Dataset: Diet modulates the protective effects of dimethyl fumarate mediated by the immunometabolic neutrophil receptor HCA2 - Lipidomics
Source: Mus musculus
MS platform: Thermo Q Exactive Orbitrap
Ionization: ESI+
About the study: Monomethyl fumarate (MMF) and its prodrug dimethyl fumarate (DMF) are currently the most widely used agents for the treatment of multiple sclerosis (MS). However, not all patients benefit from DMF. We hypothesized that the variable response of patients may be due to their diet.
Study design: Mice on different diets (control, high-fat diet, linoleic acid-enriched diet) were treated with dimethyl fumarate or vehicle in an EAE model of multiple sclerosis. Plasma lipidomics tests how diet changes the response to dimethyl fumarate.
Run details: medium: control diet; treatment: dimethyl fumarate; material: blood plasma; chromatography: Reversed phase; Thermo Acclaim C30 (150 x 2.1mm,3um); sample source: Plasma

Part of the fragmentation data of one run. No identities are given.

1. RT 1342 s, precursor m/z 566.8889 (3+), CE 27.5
{"peakList": [[155.4660,38],[198.8584,50],[202.9693,42],[217.9438,54],[226.9519,100],[229.1541,48],[416.2885,61],[416.4324,65],[706.8999,68],[709.1700,64]]}

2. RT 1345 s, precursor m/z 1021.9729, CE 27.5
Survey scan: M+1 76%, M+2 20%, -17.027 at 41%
{"peakList": [[81.0702,10],[91.9512,100],[155.9839,8],[301.2958,10],[310.1275,10],[369.3513,17],[478.7690,11],[483.9317,12],[605.2764,11],[881.4886,11],[916.2863,12]]}

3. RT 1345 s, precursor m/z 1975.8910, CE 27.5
{"peakList": [[147.1169,13],[161.1327,10],[170.2511,3],[175.1485,4],[189.1653,3],[217.1480,4],[233.2269,5],[243.2120,11],[258.3271,4],[290.8882,4],[369.3528,100],[370.3572,14],[758.5968,5],[877.8558,5],[1378.3839,5],[1598.2141,5]]}

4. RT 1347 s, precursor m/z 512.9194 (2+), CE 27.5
{"peakList": [[80.6363,34],[91.9521,100],[125.8051,46],[141.1561,47],[164.4411,53],[181.4620,48],[492.8658,49]]}

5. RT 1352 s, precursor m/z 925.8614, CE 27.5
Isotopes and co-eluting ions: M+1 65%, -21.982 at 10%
{"peakList": [[67.9439,3],[91.9493,14],[102.8729,6],[112.8452,3],[233.1843,4],[258.8388,4],[268.7115,4],[455.3450,4],[617.7255,4],[766.8561,4],[784.3538,4],[925.8597,100]]}

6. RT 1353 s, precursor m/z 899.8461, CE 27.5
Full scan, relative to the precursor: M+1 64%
{"peakList": [[71.0859,8],[91.9511,19],[99.9823,4],[316.1684,4],[899.8417,100]]}

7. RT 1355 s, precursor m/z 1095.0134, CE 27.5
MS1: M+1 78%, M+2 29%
{"peakList": [[81.0702,51],[91.9477,59],[91.9542,100],[95.0858,41],[97.1019,38],[121.1011,38],[176.1390,32],[599.5026,48],[797.7329,89],[860.1625,35],[1030.5696,32],[1073.4816,38]]}

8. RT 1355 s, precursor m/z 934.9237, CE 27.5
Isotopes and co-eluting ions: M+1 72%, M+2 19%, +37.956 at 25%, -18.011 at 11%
{"peakList": [[71.0859,43],[85.1013,27],[91.9510,100],[226.9516,43],[240.9693,27],[643.6286,25]]}

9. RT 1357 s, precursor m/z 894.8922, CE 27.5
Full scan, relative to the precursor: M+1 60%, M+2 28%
{"peakList": [[71.0858,26],[91.9507,100],[119.9712,16],[252.0957,19],[373.1440,21],[386.3549,18],[584.8320,21],[870.1517,18]]}

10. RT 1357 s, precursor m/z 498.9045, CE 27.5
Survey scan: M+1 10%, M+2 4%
{"peakList": [[61.1656,28],[64.7613,27],[65.8284,28],[89.0387,28],[91.9506,100],[103.1590,28],[105.4363,30],[148.2389,29],[184.6134,31]]}

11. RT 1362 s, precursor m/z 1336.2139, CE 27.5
{"peakList": [[288.1281,87],[463.8865,100],[734.2577,95],[799.7859,86],[958.5069,88],[1142.8489,91],[1145.9448,100]]}

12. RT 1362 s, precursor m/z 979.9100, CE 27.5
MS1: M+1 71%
{"peakList": [[91.9512,22],[147.1575,11],[158.1217,10],[183.1026,10],[238.2043,12],[350.0256,10],[356.9991,10],[358.4279,12],[372.3247,11],[536.0026,11],[968.9565,12],[979.9037,100]]}

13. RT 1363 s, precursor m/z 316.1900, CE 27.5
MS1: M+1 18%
{"peakList": [[58.8900,2],[84.0390,3],[91.9500,4],[316.1894,100]]}

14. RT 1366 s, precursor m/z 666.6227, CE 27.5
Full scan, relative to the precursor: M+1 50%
{"peakList": [[91.9530,100],[166.1477,21],[438.1351,23],[472.1991,26],[556.1180,25]]}

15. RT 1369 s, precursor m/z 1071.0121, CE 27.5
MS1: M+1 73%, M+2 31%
{"peakList": [[81.0703,35],[83.0859,41],[91.9522,67],[95.0862,91],[109.1021,52],[226.9533,62],[263.2390,39],[279.9645,34],[575.5063,100],[586.9336,35],[773.7391,91],[797.7381,43],[875.0630,37]]}

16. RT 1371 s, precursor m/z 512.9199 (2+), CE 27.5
{"peakList": [[88.5527,39],[91.9500,100],[98.9818,44],[127.4232,46],[187.4031,49],[278.3629,46],[405.8326,48],[596.1287,51],[779.5054,54]]}

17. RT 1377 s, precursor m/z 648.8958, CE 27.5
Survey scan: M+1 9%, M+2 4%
{"peakList": [[80.0231,29],[91.9503,100],[150.0499,32],[159.8255,32],[160.1006,34],[217.2348,29],[240.9686,35],[304.8611,30],[341.0091,33],[381.1182,41]]}

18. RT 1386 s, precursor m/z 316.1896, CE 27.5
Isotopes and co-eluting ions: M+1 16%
{"peakList": [[91.9483,3],[91.9536,6],[96.8976,3],[187.0386,3],[244.1438,4],[260.1278,4],[306.3064,3],[316.1895,100]]}

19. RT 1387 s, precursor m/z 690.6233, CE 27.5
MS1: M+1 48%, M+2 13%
{"peakList": [[53.0827,21],[91.9489,100],[91.9551,54],[108.9747,27],[152.1085,26],[648.3461,31]]}

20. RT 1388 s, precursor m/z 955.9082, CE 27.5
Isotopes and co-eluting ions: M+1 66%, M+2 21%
{"peakList": [[67.0702,13],[91.9498,56],[91.9559,22],[198.0869,14],[245.2065,12],[396.7232,14],[539.0237,15],[786.7250,15],[955.9058,100]]}

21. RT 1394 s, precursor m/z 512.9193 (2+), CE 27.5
{"peakList": [[72.3046,83],[99.4344,84],[115.1130,83],[140.6303,79],[211.7838,97],[277.5515,84],[557.6486,100],[645.1752,91],[816.2769,85]]}

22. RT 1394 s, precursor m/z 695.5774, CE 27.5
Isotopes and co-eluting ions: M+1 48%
{"peakList": [[65.0047,40],[79.0472,40],[88.9206,39],[91.9489,75],[129.0899,43],[138.1303,53],[327.2309,100],[381.2955,47],[695.5799,83]]}

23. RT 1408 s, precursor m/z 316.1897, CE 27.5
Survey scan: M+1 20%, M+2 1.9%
{"peakList": [[91.9520,3],[112.0065,3],[162.8991,2],[256.2645,4],[260.1261,4],[316.1893,100]]}

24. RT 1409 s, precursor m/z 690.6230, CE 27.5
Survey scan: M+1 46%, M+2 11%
{"peakList": [[55.9101,28],[91.9517,91],[161.1323,43],[217.8533,38],[243.7720,42],[369.3532,100]]}

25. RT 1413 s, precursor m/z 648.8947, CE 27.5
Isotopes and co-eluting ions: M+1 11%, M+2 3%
{"peakList": [[61.9777,34],[84.0299,39],[91.9490,100],[125.0330,46],[141.0767,44],[145.0718,46],[226.9521,63],[240.9711,52],[258.2596,45],[324.0764,49],[511.8561,50],[598.7435,59]]}

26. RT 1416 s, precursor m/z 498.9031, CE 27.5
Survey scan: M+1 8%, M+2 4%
{"peakList": [[58.0308,26],[61.0782,30],[84.0370,32],[90.9771,45],[91.9495,100],[91.9551,43],[109.1302,37],[259.7183,36],[309.3263,36],[428.0324,41]]}

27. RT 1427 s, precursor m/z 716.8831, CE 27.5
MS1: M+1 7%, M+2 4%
{"peakList": [[51.0128,33],[91.9525,100],[226.9519,65],[240.9682,93],[295.1945,41],[364.3894,44],[406.6632,45],[448.8704,44],[686.8886,48]]}

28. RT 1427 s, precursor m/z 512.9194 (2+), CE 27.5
{"peakList": [[91.9485,44],[91.9533,100],[118.6721,53],[120.5744,61],[124.0168,51],[149.2299,41],[179.3479,59],[218.5560,47],[384.7865,53],[522.7063,46],[524.0435,50],[566.3852,54],[694.3783,57]]}

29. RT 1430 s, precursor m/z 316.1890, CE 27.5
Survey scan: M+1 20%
{"peakList": [[65.9145,2],[66.9456,2],[91.9524,5],[190.9090,2],[256.2628,4],[260.1265,5],[316.1891,100]]}

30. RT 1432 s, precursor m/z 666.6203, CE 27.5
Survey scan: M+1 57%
{"peakList": [[89.0114,23],[91.9517,100],[113.0617,24],[194.2163,24],[206.1868,26],[466.0374,25]]}

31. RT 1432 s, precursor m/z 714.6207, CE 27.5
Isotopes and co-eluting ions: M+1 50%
{"peakList": [[91.9475,53],[91.9538,100],[152.8604,24],[376.8861,28],[439.7405,32],[558.9070,37],[685.8434,31]]}

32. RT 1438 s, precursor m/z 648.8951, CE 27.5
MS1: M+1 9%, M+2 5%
{"peakList": [[91.9510,100],[105.0788,28],[112.0813,28],[164.9983,31],[167.0527,27],[205.9161,28],[226.9518,30],[318.0248,30],[407.3032,30],[599.1835,29]]}

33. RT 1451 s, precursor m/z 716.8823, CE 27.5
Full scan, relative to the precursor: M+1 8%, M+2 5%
{"peakList": [[91.9524,100],[125.0178,38],[226.9518,74],[240.9677,100]]}

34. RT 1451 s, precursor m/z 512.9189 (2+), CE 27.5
{"peakList": [[91.9482,42],[91.9533,100],[94.4078,41],[99.8526,42],[101.2317,37],[126.4826,38],[126.7174,40],[153.4352,44],[262.0883,49],[331.1569,45],[492.0946,47],[818.2933,52],[1015.0383,58]]}

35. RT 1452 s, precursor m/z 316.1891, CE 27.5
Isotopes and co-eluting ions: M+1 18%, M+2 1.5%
{"peakList": [[91.9509,4],[124.8481,2],[260.1252,3],[316.1890,100]]}

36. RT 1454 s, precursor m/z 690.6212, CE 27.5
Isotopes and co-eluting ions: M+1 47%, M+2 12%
{"peakList": [[64.2806,42],[73.5084,43],[87.7838,40],[91.9486,94],[91.9545,100],[94.1782,53],[107.6891,39],[133.4954,48],[142.5194,48],[245.7130,40],[259.7183,41]]}

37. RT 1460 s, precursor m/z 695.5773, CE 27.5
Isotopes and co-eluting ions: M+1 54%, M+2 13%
{"peakList": [[55.1721,14],[58.2905,14],[62.5721,13],[66.5757,15],[91.9490,36],[126.5646,16],[135.4980,20],[254.6644,19],[327.2312,100],[695.5712,51]]}

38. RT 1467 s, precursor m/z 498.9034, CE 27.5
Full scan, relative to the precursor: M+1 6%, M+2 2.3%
{"peakList": [[56.4123,31],[72.3838,37],[72.8889,31],[89.2671,33],[89.4033,33],[91.9515,100],[101.8285,36],[127.5933,38],[142.8846,39],[201.7008,46],[335.6158,33]]}

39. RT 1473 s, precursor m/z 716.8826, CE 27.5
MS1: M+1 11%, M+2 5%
{"peakList": [[60.9601,28],[87.0873,32],[91.9490,34],[91.9539,50],[103.8502,30],[226.9518,100],[240.9678,44],[268.0398,34]]}

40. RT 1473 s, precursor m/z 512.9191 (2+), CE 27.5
{"peakList": [[84.2895,36],[89.0601,36],[91.9516,100],[112.3376,30],[166.3515,38],[226.9512,44],[250.6787,44],[293.9194,35],[314.3199,35],[580.1943,40]]}

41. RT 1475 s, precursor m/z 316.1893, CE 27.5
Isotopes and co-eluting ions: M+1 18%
{"peakList": [[91.9507,4],[117.0769,2],[139.0461,3],[160.0333,3],[256.2638,5],[260.1260,5],[316.1894,100]]}

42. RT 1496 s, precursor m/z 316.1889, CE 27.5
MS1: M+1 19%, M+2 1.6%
{"peakList": [[55.0034,2],[67.9021,2],[91.9520,3],[256.2638,3],[260.1259,4],[316.1893,100]]}

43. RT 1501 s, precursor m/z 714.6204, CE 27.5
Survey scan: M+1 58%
{"peakList": [[58.9047,34],[77.0514,45],[91.9500,100],[294.8105,48],[329.9900,53],[477.3097,50]]}

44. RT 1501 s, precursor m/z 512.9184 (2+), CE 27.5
{"peakList": [[91.9512,100],[114.8117,37],[271.6568,32],[389.2738,37],[825.3331,40]]}

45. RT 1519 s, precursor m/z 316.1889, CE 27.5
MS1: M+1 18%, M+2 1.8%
{"peakList": [[91.9486,4],[91.9532,3],[256.2625,4],[316.1891,100]]}

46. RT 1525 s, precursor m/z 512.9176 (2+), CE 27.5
{"peakList": [[71.6384,35],[91.9521,100],[160.8884,34],[201.2599,34],[538.8465,39],[541.7454,38],[864.8433,38]]}

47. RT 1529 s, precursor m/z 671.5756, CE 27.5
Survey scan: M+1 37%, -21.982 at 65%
{"peakList": [[58.6969,26],[63.2805,28],[88.6248,40],[91.9490,100],[101.2850,31],[120.7374,33],[182.6734,34]]}

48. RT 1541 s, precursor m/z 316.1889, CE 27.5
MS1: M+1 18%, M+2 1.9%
{"peakList": [[64.9461,3],[91.9521,5],[99.0351,3],[176.1038,3],[260.1277,6],[316.1893,100]]}

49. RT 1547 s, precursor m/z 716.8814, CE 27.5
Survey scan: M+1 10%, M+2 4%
{"peakList": [[75.1044,24],[91.9518,100],[93.9082,27],[177.1096,23],[191.9188,24],[226.9525,90],[240.9676,59],[261.8178,34],[534.8378,29],[617.8420,33]]}

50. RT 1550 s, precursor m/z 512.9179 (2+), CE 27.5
{"peakList": [[91.9491,100],[91.9547,49],[130.6633,51],[142.9375,40],[174.9455,44],[184.4927,46],[223.7533,46],[240.9674,55],[241.4757,46],[481.1505,46],[918.9530,57]]}

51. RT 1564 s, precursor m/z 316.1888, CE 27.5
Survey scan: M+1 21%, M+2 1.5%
{"peakList": [[76.9513,2],[91.9505,5],[94.0000,3],[106.9038,3],[122.8827,3],[216.0825,3],[260.1276,4],[263.0414,3],[316.1891,100]]}

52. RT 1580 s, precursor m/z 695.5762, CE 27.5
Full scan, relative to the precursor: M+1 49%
{"peakList": [[91.9489,100],[91.9539,90],[98.0138,47],[327.2316,63],[422.4759,60],[526.2006,59],[695.5784,75]]}

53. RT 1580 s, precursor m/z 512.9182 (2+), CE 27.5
{"peakList": [[86.0229,39],[91.9502,100],[94.3017,43],[116.4868,44],[116.5689,40],[118.9583,43],[132.8051,42],[197.8034,43],[477.6681,52],[495.3225,50],[854.0667,50]]}

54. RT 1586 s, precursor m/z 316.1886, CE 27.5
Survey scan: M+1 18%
{"peakList": [[91.9526,4],[129.9951,3],[142.1704,3],[144.8749,4],[175.0973,3],[256.2647,5],[260.1249,3],[316.1891,100]]}

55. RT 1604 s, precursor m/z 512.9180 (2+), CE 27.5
{"peakList": [[71.7197,32],[71.7386,31],[74.7353,30],[82.8879,33],[91.9514,100],[103.0418,35],[124.1339,38],[139.5775,37],[140.5156,41],[153.1332,37],[167.6105,46],[236.8584,37],[383.1337,39],[422.4318,39]]}

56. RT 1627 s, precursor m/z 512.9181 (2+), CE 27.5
{"peakList": [[78.6925,41],[91.9509,100],[240.9685,51],[257.0360,49],[392.7150,48],[540.0277,46],[840.6424,53],[963.7635,47]]}

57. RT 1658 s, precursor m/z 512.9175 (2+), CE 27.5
{"peakList": [[91.9523,100],[134.8786,40],[187.9785,47]]}

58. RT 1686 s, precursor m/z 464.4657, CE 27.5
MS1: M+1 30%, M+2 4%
{"peakList": [[91.9536,14],[118.0335,8],[154.9373,9],[155.8490,9],[464.4663,100]]}

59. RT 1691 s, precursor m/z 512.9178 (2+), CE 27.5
{"peakList": [[73.9782,37],[86.5931,41],[90.9771,47],[91.9493,100],[91.9547,63],[112.5990,39],[113.1927,46],[169.6646,42],[175.1216,44],[185.1874,45],[240.9684,59],[253.9717,41],[399.7505,53],[695.4384,50]]}

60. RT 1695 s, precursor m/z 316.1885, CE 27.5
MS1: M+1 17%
{"peakList": [[91.9505,4],[100.8776,3],[126.9452,3],[139.1408,3],[260.1270,5],[316.1893,100]]}

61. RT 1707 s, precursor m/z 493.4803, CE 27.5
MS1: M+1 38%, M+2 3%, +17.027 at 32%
{"peakList": [[75.0262,10],[83.9468,7],[91.9501,15],[93.0369,34],[105.9706,7],[282.8385,7],[353.8975,7],[398.1194,9],[478.7562,7],[493.4834,100]]}

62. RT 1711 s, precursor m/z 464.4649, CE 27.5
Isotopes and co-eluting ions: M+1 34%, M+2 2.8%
{"peakList": [[91.9504,15],[276.0556,8],[350.1996,7],[464.4653,100]]}

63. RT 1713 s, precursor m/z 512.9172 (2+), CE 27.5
{"peakList": [[83.2069,36],[90.9603,35],[91.9522,100],[92.8397,44],[121.1161,39],[146.4373,33],[214.9569,39],[389.8552,50],[655.5302,49],[930.5421,54]]}

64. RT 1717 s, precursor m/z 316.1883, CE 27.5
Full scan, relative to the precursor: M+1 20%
{"peakList": [[91.9511,5],[170.8866,3],[256.2645,4],[316.1895,100]]}

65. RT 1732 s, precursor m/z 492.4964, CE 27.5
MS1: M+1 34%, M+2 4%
{"peakList": [[91.9519,24],[270.3278,8],[307.2086,10],[492.4976,100]]}

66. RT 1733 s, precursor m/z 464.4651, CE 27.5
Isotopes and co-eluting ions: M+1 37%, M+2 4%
{"peakList": [[91.9490,10],[91.9537,8],[220.0902,8],[305.8466,7],[464.4665,100]]}

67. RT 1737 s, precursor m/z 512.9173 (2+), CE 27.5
{"peakList": [[91.9494,100],[91.9546,81],[100.3799,45],[154.2468,41],[166.4184,53],[168.8725,42],[182.9777,61],[255.9026,54],[323.3428,49],[345.5466,52],[352.9462,50],[676.9717,56],[705.0856,54],[1011.4615,65]]}

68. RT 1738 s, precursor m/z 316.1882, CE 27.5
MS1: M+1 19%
{"peakList": [[91.9499,7],[91.9552,3],[144.1295,3],[237.8888,3],[256.2660,4],[259.2833,3],[260.1260,6],[316.1893,100]]}

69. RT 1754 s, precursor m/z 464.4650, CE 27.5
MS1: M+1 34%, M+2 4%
{"peakList": [[54.9654,5],[88.0271,5],[91.9510,17],[121.9948,7],[131.8521,6],[132.8482,6],[147.1143,7],[208.1472,6],[247.7206,7],[464.4658,100]]}

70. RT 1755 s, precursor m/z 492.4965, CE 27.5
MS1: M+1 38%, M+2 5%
{"peakList": [[91.9475,7],[91.9525,19],[93.9701,7],[391.8197,9],[492.4974,100]]}

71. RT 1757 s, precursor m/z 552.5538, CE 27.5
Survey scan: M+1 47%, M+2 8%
{"peakList": [[91.9504,4],[218.2161,3],[468.7801,4],[492.4976,100],[514.3162,4]]}

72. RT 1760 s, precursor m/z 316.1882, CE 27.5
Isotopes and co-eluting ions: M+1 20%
{"peakList": [[91.9485,3],[91.9534,3],[103.8523,3],[277.7375,3],[316.1890,100]]}

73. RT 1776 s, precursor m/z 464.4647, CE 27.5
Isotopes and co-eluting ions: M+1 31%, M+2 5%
{"peakList": [[50.9737,5],[91.9502,10],[142.0661,5],[225.9511,6],[464.4658,100]]}

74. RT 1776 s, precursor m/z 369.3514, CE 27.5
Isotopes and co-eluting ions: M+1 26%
{"peakList": [[81.0700,18],[91.9514,34],[161.1331,27],[369.3527,100]]}
